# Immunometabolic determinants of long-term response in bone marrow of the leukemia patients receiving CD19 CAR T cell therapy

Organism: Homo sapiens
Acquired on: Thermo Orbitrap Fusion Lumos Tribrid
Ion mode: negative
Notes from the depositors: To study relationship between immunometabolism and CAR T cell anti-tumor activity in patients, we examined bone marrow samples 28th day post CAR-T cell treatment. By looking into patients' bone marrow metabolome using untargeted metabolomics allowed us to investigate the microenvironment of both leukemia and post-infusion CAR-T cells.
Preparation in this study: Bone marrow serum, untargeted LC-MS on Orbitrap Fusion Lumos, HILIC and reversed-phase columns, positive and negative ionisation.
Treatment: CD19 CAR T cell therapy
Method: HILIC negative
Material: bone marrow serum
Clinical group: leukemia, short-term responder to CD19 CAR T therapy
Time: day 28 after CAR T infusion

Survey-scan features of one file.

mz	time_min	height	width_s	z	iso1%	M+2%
155.0326	7.35	4.8e5	7	-	-	-
319.0385	7.35	3.0e5	6	-	-	-
99.0063	7.35	2.1e5	13	-	-	-
79.4495	7.35	2.0e5	5	-	-	-
76.2571	7.36	4.9e5	6	-	-	-
96.7583	7.36	3.6e5	6	-	-	-
417.0371	7.36	3.5e5	7	-	-	-
401.0417	7.36	3.1e5	6	-	-	-
619.0214	7.36	2.1e5	6	-	-	-
483.0446	7.36	1.7e5	5	-	-	-
225.0243	7.37	1.2e6	7	-	-	-
223.0327	7.37	9.1e5	7	-	-	-
305.0554	7.37	4.8e5	5	-	-	-
537.0170	7.37	4.1e5	6	-	-	-
82.0033	7.37	3.6e5	7	-	-	-
140.7866	7.37	3.5e5	7	-	-	-
70.3390	7.37	2.4e5	6	-	-	-
237.0353	7.37	1.8e5	6	-	-	-
206.0104	7.38	7.8e5	2	-	-	-
223.0071	7.38	6.1e5	5	-	-	-
141.2471	7.38	4.4e5	7	-	-	-
181.0605	7.38	2.4e5	3	-	-	-
140.7884	7.38	2.0e5	4	-	-	-
288.0134	7.38	1.6e5	2	-	-	-
238.0932	7.39	1.1e6	9	-	-	-
125.0245	7.39	2.5e5	9	-	-	-
343.0621	7.39	1.9e5	3	-	-	-
403.0834	7.40	5.2e5	9	-	-	-
153.0170	7.40	4.9e5	10	-	-	-
162.0491	7.40	1.8e5	3	-	-	-
221.0666	7.40	1.4e5	13	-	-	-
235.0201	7.40	1.1e5	2	-	-	-
201.0379	7.41	3.5e5	10	-	-	-
178.2940	7.41	2.2e5	2	-	-	-
97.0296	7.41	8.8e4	5	-	-	-
87.0452	7.41	6.7e4	3	-	-	-
293.0490	7.43	3.2e5	6	-	-	-
228.0488	7.43	1.2e5	3	-	-	-
304.1853	7.43	1.1e5	7	-	-	-
146.0457	7.44	2.4e5	3	-	-	-
141.0326	7.44	1.4e5	4	-	-	-
123.1155	7.44	7.3e4	17	-	-	-
308.0987	7.46	6.4e5	3	1	14	-
374.0447	7.46	5.9e5	2	-	-	-
456.0481	7.46	4.5e5	2	1	16	-
292.0416	7.46	4.3e5	3	-	-	-
538.0513	7.46	2.4e5	2	-	-	-
276.9917	7.46	1.7e5	5	-	-	-
620.0543	7.46	1.7e5	3	-	-	-
143.9912	7.46	1.6e5	5	-	-	-
358.9950	7.46	1.5e5	5	-	-	-
440.9979	7.46	1.5e5	5	-	-	-
302.6611	7.46	1.1e5	2	-	-	-
181.0718	7.46	9.9e4	11	-	-	-
375.1789	7.46	8.4e4	5	-	-	-
141.0420	7.46	8.1e4	2	-	-	-
213.0130	7.47	6.6e4	3	-	-	-
179.0382	7.48	6.4e5	5	-	-	-
129.0557	7.48	1.6e5	8	-	-	-
294.0512	7.48	1.1e5	3	-	-	-
376.0536	7.48	7.3e4	2	-	-	-
260.0234	7.49	3.3e5	3	-	-	-
390.0388	7.49	2.1e5	3	-	-	-
272.0690	7.49	1.4e5	2	-	-	-
472.0420	7.49	1.2e5	3	-	-	-
282.0053	7.49	1.1e5	3	-	-	-
117.0194	7.49	1.1e6	2	-	-	-
143.0261	7.49	7.5e5	3	1	9	-
391.0450	7.49	6.6e5	2	1	12	-
473.0482	7.49	3.9e5	2	1	18	-
475.0577	7.49	3.4e5	2	-	-	-
555.0515	7.49	2.0e5	3	-	-	-
557.0610	7.49	1.1e5	2	-	-	-
221.0044	7.49	9.0e4	3	-	-	-
101.0244	7.51	6.7e5	8	-	-	-
180.0336	7.51	2.6e5	5	-	-	-
159.0774	7.51	7.8e4	4	-	-	-
253.0929	7.52	2.2e5	2	-	-	-
262.0366	7.52	9.9e4	3	-	-	-
119.0349	7.53	6.1e5	8	-	-	-
633.0365	7.53	5.6e5	4	-	-	-
201.0380	7.53	1.2e5	2	-	-	-
117.0013	7.53	1.1e5	16	-	-	-
131.0350	7.54	2.3e5	12	-	-	-
143.9912	7.54	2.1e5	4	-	-	-
141.0059	7.54	1.0e5	5	-	-	-
444.9854	7.54	7.1e4	5	-	-	-
389.2911	7.54	6.8e4	50	1	36	-
358.9949	7.55	1.3e5	5	-	-	-
194.9886	7.56	1.1e6	19	1	4	-
184.0591	7.56	8.7e5	4	1	6	-
430.0686	7.56	2.4e5	3	-	-	-
348.0654	7.56	2.0e5	3	1	11	-
276.9916	7.56	1.8e5	5	-	-	-
201.0200	7.56	1.6e5	6	-	-	-
512.0718	7.56	1.5e5	2	-	-	-
266.0622	7.56	1.3e5	3	-	-	-
362.9819	7.56	9.0e4	5	-	-	-
179.0382	7.57	7.9e5	15	1	5	4
94.9806	7.57	2.7e5	6	-	-	-
222.0302	7.57	1.8e5	7	-	-	-
177.0405	7.57	1.8e5	14	-	-	-
221.1547	7.57	1.8e5	16	1	15	-
235.1214	7.57	1.7e5	5	-	-	-
352.2131	7.57	1.2e5	13	-	-	-
282.1194	7.57	1.2e5	4	-	-	-
219.0151	7.57	8.9e4	4	-	-	-
120.0165	7.57	8.8e4	20	-	-	-
237.0617	7.57	8.2e4	17	-	-	-
196.0614	7.58	1.6e5	10	1	14	-
145.0504	7.58	8.8e4	3	-	-	-
223.0823	7.58	8.4e4	47	-	-	-
309.0420	7.59	1.2e6	2	-	-	-
389.0354	7.59	9.5e5	3	1	13	-
265.0779	7.59	8.7e5	2	-	-	-
287.0600	7.59	6.2e5	2	-	-	-
471.0384	7.59	4.8e5	4	1	16	-
391.0451	7.59	4.3e5	2	-	-	-
102.0276	7.59	3.9e5	2	-	-	-
143.0261	7.59	3.9e5	2	-	-	-
72.9930	7.59	2.1e5	3	-	-	-
105.0193	7.59	1.9e5	5	-	-	-
555.0511	7.59	1.5e5	2	-	-	-
215.0327	7.60	4.9e5	22	1	7	33
187.0724	7.60	1.3e5	4	-	-	-
199.0224	7.60	8.9e4	3	-	-	-
87.0088	7.61	4.6e5	3	-	-	-
101.0244	7.61	4.4e5	14	-	-	-
221.0044	7.61	3.4e5	3	-	-	-
116.0717	7.61	3.1e5	15	-	-	-
303.0075	7.61	2.4e5	2	-	-	-
385.0106	7.61	1.5e5	3	-	-	-
467.0142	7.61	8.5e4	2	-	-	-
280.9974	7.62	2.1e5	11	-	-	-
141.0132	7.63	4.1e5	11	-	-	-
127.0013	7.63	3.9e5	15	-	-	-
323.0445	7.63	3.1e5	6	1	17	10
633.0366	7.63	2.7e5	7	-	-	-
283.0798	7.63	2.0e5	31	-	-	-
201.0200	7.63	1.4e5	6	-	-	-
129.0193	7.63	1.4e5	18	-	-	-
303.0338	7.63	1.2e5	4	-	-	-
99.0063	7.63	1.2e5	22	-	-	-
715.0400	7.63	1.0e5	4	-	-	-
371.0449	7.63	1.0e5	14	-	-	-
362.9819	7.63	9.6e4	19	-	-	-
305.0387	7.63	7.9e4	2	-	-	-
101.0020	7.63	7.6e4	21	-	-	-
143.9912	7.64	2.8e5	7	-	-	-
132.0666	7.64	9.7e4	5	-	-	-
305.0326	7.64	6.8e4	8	-	-	-
221.9512	7.66	9.4e4	3	-	-	-
303.9544	7.66	9.1e4	3	-	-	-
261.0286	7.67	2.5e5	4	-	-	-
199.9693	7.67	2.1e5	3	-	-	-
145.0505	7.68	1.5e5	2	-	-	-
139.1108	7.68	9.2e4	6	-	-	-
185.0568	7.69	7.1e4	4	-	-	-
154.9962	7.70	9.3e4	19	-	-	-
119.0172	7.71	1.1e6	2	-	-	-
115.0513	7.71	2.6e5	4	-	-	-
94.9806	7.71	2.3e5	16	-	-	-
143.9913	7.71	2.2e5	13	-	-	-
197.0544	7.71	2.1e5	4	-	-	-
287.0521	7.71	1.5e5	4	-	-	-
184.0591	7.71	1.1e5	4	-	-	-
111.0200	7.71	7.9e4	5	-	-	-
443.0641	7.71	7.8e4	4	-	-	-
158.9391	7.73	1.8e5	48	-	-	-
201.1244	7.77	1.0e5	4	-	-	-
156.9909	7.77	9.2e4	63	-	-	-
280.9787	7.77	6.8e4	19	-	-	-
345.0157	7.78	6.9e4	19	-	-	-
404.2133	7.81	7.0e4	3	2	42	-
176.0388	7.81	6.8e4	4	-	-	-
211.0823	7.84	8.6e4	4	-	-	-
123.9021	7.85	7.6e4	49	-	-	-
231.0486	7.86	2.4e5	5	1	7	-
358.9462	7.86	2.1e5	10	-	-	-
440.9494	7.86	1.5e5	10	1	16	19
248.9604	7.86	1.4e5	19	-	-	-
234.0231	7.86	1.3e5	5	-	-	-
213.0171	7.86	1.3e5	16	-	-	-
522.9526	7.86	8.1e4	12	-	-	-
146.9659	7.89	3.7e5	12	-	-	-
256.9610	7.89	2.6e5	14	-	-	-
197.9632	7.89	1.6e5	14	-	-	-
314.9281	7.89	1.3e5	11	-	-	-
276.9429	7.89	1.2e5	10	-	-	-
259.0128	7.89	9.6e4	6	-	-	-
254.9610	7.90	2.4e5	16	-	-	-
292.8916	7.90	1.4e5	11	-	-	-
310.9022	7.90	8.0e4	10	1	19	-
286.9119	7.90	6.9e4	8	-	-	-
124.1220	7.91	1.2e6	3	-	-	-
196.0728	7.91	2.0e5	5	1	9	-
319.0671	7.91	1.3e5	4	-	-	-
149.0455	7.93	7.0e5	7	1	5	-
116.0717	7.93	2.1e5	76	-	-	-
451.1475	7.93	1.1e5	4	1	22	-
376.0603	7.93	9.3e4	5	-	-	-
294.0572	7.93	8.1e4	5	-	-	-
221.0307	7.94	4.0e5	8	-	-	-
131.0350	7.94	3.3e5	5	1	6	-
132.0666	7.94	2.6e5	4	-	-	-
85.0295	7.94	1.1e5	8	-	-	-
269.0878	7.94	7.0e4	8	-	-	-
212.0540	7.95	7.2e5	4	1	8	-
187.1088	7.95	6.3e5	3	1	9	-
101.0244	7.95	3.7e5	23	-	-	-
167.0132	7.95	3.1e5	6	-	-	-
173.0091	7.95	3.1e5	3	-	-	-
129.0193	7.95	2.3e5	4	-	-	-
302.1222	7.95	2.1e5	4	1	9	-
285.9998	7.95	1.1e5	7	-	-	-
283.0911	7.95	1.0e5	3	-	-	-
304.0162	7.95	8.4e4	5	-	-	-
228.0854	7.95	7.7e4	4	-	-	-
121.0444	7.96	9.1e5	5	1	4	-
317.0209	7.96	8.9e5	4	1	14	-
135.0299	7.96	6.6e5	8	1	4	8
208.0646	7.96	4.9e5	3	1	11	-
256.9997	7.96	4.6e5	4	1	9	-
199.0700	7.96	4.4e5	4	1	7	-
87.0088	7.96	3.7e5	22	-	-	-
262.0055	7.96	3.1e5	4	-	-	-
241.0807	7.96	3.0e5	4	1	10	-
117.0193	7.96	2.8e5	6	-	-	-
128.0353	7.96	2.1e5	5	-	-	-
268.1038	7.96	1.8e5	4	-	-	-
245.9837	7.96	1.7e5	3	-	-	-
184.0283	7.96	1.4e5	3	-	-	-
105.0193	7.96	1.2e5	7	-	-	-
249.1457	7.96	1.2e5	3	-	-	-
310.1145	7.96	1.0e5	4	-	-	-
294.1793	7.96	9.8e4	10	-	-	-
226.0752	7.96	9.8e4	3	-	-	-
117.0013	7.96	8.9e4	7	-	-	-
286.0420	7.96	8.1e4	4	-	-	-
466.1287	7.96	7.6e4	5	-	-	-
196.0615	7.96	7.5e4	6	-	-	-
132.0302	7.96	7.2e4	6	-	-	-
118.0509	7.96	7.0e4	6	-	-	-
154.9474	7.97	7.5e5	13	-	-	-
94.9806	7.97	7.3e5	8	-	-	-
179.0381	7.97	7.2e5	5	1	6	3
155.0018	7.97	5.5e5	46	-	-	-
173.9575	7.97	2.9e5	13	-	-	-
252.0465	7.97	2.5e5	5	1	9	-
76.9700	7.97	1.6e5	8	-	-	-
236.1054	7.97	1.4e5	8	-	-	-
156.9975	7.97	1.3e5	8	-	-	-
178.9838	7.97	1.2e5	8	-	-	-
120.0165	7.97	1.2e5	5	-	-	-
197.9939	7.97	1.2e5	8	1	13	-
166.9838	7.97	1.1e5	6	-	-	-
77.0546	7.97	9.5e4	5	-	-	-
266.0885	7.97	8.6e4	5	-	-	-
147.0663	7.97	8.5e4	6	-	-	-
334.0499	7.98	3.7e5	5	1	11	-
96.9762	7.98	3.2e5	11	-	-	-
232.9790	7.98	2.6e5	8	-	-	-
416.0531	7.98	2.4e5	5	1	12	-
363.0765	7.98	9.7e4	4	-	-	-
498.0564	7.98	8.1e4	5	-	-	-
445.0797	7.98	7.4e4	4	-	-	-
167.0210	7.99	4.5e5	3	-	-	-
405.0982	8.00	1.3e5	3	-	-	-
487.1016	8.00	7.3e4	3	-	-	-
241.0918	8.01	5.0e5	4	1	7	-
323.0951	8.01	8.9e4	3	-	-	-
130.0621	8.02	9.0e5	3	1	4	-
294.0683	8.02	3.8e5	4	1	7	-
376.0716	8.02	2.8e5	4	1	12	-
365.1169	8.02	2.8e5	3	1	9	-
436.1653	8.02	2.4e5	2	-	-	-
447.1203	8.02	1.6e5	3	-	-	-
215.0396	8.02	1.1e5	3	-	-	-
112.0516	8.02	1.1e5	4	-	-	-
339.1400	8.02	9.3e4	3	-	-	-
242.0759	8.02	7.3e4	4	-	-	-
190.0179	8.02	7.1e4	4	-	-	-
341.0723	8.02	6.8e4	3	-	-	-
73.0297	8.02	5.9e5	2	-	-	-
186.0884	8.02	2.9e5	4	1	8	-
188.0208	8.02	1.9e5	4	-	-	-
458.0751	8.02	1.2e5	4	1	19	-
268.0915	8.04	7.1e4	5	-	-	-
159.0775	8.06	1.8e5	4	-	-	-
387.0264	8.07	3.9e5	6	1	11	-
146.9659	8.07	2.6e5	8	-	-	-
144.0302	8.07	1.0e5	10	-	-	-
194.9887	8.08	2.5e5	17	-	-	-
440.9495	8.08	1.2e5	6	-	-	-
197.9632	8.08	9.0e4	7	-	-	-
145.0618	8.09	2.5e5	5	-	-	-
254.9610	8.10	2.9e5	7	-	-	-
358.9462	8.10	2.4e5	6	1	13	16
276.9430	8.10	1.8e5	6	-	-	-
236.9528	8.10	1.4e5	9	-	-	-
469.0296	8.10	1.1e5	6	1	21	-
227.0651	8.10	8.6e4	4	-	-	-
314.9282	8.11	1.9e5	6	1	18	-
336.9099	8.11	1.2e5	6	1	19	-
358.8919	8.11	8.0e4	6	1	21	-
336.9643	8.11	9.8e4	6	-	-	-
418.9132	8.11	8.4e4	6	-	-	-
255.0963	8.13	6.4e5	4	1	8	-
231.0518	8.13	8.9e4	4	-	-	-
419.1029	8.13	7.1e4	3	-	-	-
337.0995	8.14	1.3e5	4	-	-	-
369.1757	8.14	8.9e4	3	-	-	-
258.0708	8.14	8.1e4	3	-	-	-
131.0826	8.14	7.9e4	4	-	-	-
74.0247	8.15	8.6e5	2	-	-	-
314.1335	8.15	7.7e5	3	1	11	-
446.0637	8.15	9.7e4	5	-	-	-
396.1366	8.15	8.0e4	3	-	-	-
347.0586	8.15	7.9e4	4	-	-	-
282.0571	8.16	3.3e5	7	1	10	-
364.0604	8.16	2.3e5	7	1	11	-
423.0977	8.16	1.5e5	4	1	16	-
230.0646	8.16	1.1e5	7	-	-	-
178.0066	8.16	9.6e4	7	-	-	-
306.1131	8.16	7.2e4	5	-	-	-
341.0943	8.17	3.0e5	4	1	11	-
176.0096	8.17	2.6e5	7	-	-	-
400.1316	8.17	1.8e5	3	-	-	-
482.1349	8.17	9.4e4	3	-	-	-
256.0859	8.17	9.3e4	5	-	-	-
257.0868	8.18	2.6e5	3	-	-	-
287.0103	8.18	1.9e5	4	-	-	-
351.9831	8.18	1.3e5	5	1	16	-
232.9748	8.18	6.7e4	13	-	-	-
203.0285	8.19	6.8e5	6	1	5	-
119.0542	8.19	5.1e5	5	1	13	-
334.0633	8.19	2.4e5	5	1	12	-
267.1098	8.19	2.2e5	3	-	-	-
369.9937	8.19	1.9e5	5	1	18	-
214.0332	8.19	9.9e4	7	-	-	-
409.1319	8.19	9.0e4	3	-	-	-
316.0526	8.19	7.8e4	5	-	-	-
196.0283	8.19	6.7e4	5	-	-	-
268.0915	8.19	6.2e5	3	1	10	-
350.0947	8.19	1.5e5	3	-	-	-
432.0981	8.19	7.9e4	3	-	-	-
209.0543	8.20	6.2e5	4	1	8	-
291.0575	8.20	1.7e5	3	-	-	-
277.0918	8.20	1.5e5	3	-	-	-
373.0607	8.20	8.5e4	4	-	-	-
165.0193	8.22	8.5e5	4	1	7	-
121.0295	8.22	2.9e5	96	-	-	-
132.0666	8.24	2.4e5	4	-	-	-
214.0698	8.24	6.9e4	3	-	-	-
460.1677	8.25	3.9e5	3	1	18	-
365.1355	8.25	1.1e5	3	-	-	-
336.9643	8.25	8.0e4	4	-	-	-
377.0857	8.26	1.0e6	3	1	12	32
401.1302	8.26	5.6e5	3	1	16	-
423.1125	8.26	2.7e5	3	1	15	-
404.1049	8.26	2.7e5	3	1	12	-
483.1336	8.26	1.8e5	3	1	20	-
314.9282	8.26	1.7e5	4	-	-	-
276.9429	8.26	1.3e5	4	-	-	-
455.1023	8.26	1.0e5	3	-	-	-
336.9100	8.26	1.0e5	4	-	-	-
358.8919	8.26	7.0e4	4	-	-	-
505.1157	8.26	6.9e4	3	-	-	-
298.1144	8.28	4.4e5	3	1	10	-
387.0265	8.28	3.3e5	9	1	13	-
242.0518	8.28	2.3e5	3	-	-	-
245.0432	8.28	2.2e5	3	-	-	-
293.0491	8.28	1.3e5	3	-	-	-
269.0878	8.28	7.9e4	4	-	-	-
244.1302	8.28	7.5e4	3	-	-	-
156.0278	8.29	1.2e6	5	1	5	-
254.0882	8.29	1.1e6	3	-	-	-
121.0444	8.29	8.8e5	4	-	-	-
305.0232	8.29	5.3e5	10	1	9	-
320.0341	8.29	4.0e5	5	1	8	-
232.9790	8.29	3.5e5	7	-	-	-
72.9931	8.29	3.1e5	65	1	9	-
402.0373	8.29	3.0e5	5	1	14	-
311.1689	8.29	2.2e5	32	1	19	-
325.1846	8.29	2.0e5	30	1	20	-
238.0309	8.29	1.9e5	5	-	-	-
191.0561	8.29	1.3e5	10	-	-	-
166.9839	8.29	1.2e5	11	-	-	-
484.0406	8.29	1.1e5	4	-	-	-
77.0545	8.29	8.9e4	4	-	-	-
197.9939	8.29	8.8e4	8	-	-	-
469.0297	8.29	8.6e4	5	-	-	-
417.0483	8.29	7.4e4	4	-	-	-
499.0517	8.29	6.8e4	3	-	-	-
196.9944	8.30	9.6e5	9	-	-	-
154.9475	8.30	9.4e5	11	-	-	-
303.0053	8.30	3.9e5	3	1	14	-
173.9575	8.30	3.8e5	8	1	14	-
247.9899	8.30	3.2e5	3	-	-	-
242.9839	8.30	1.7e5	3	-	-	-
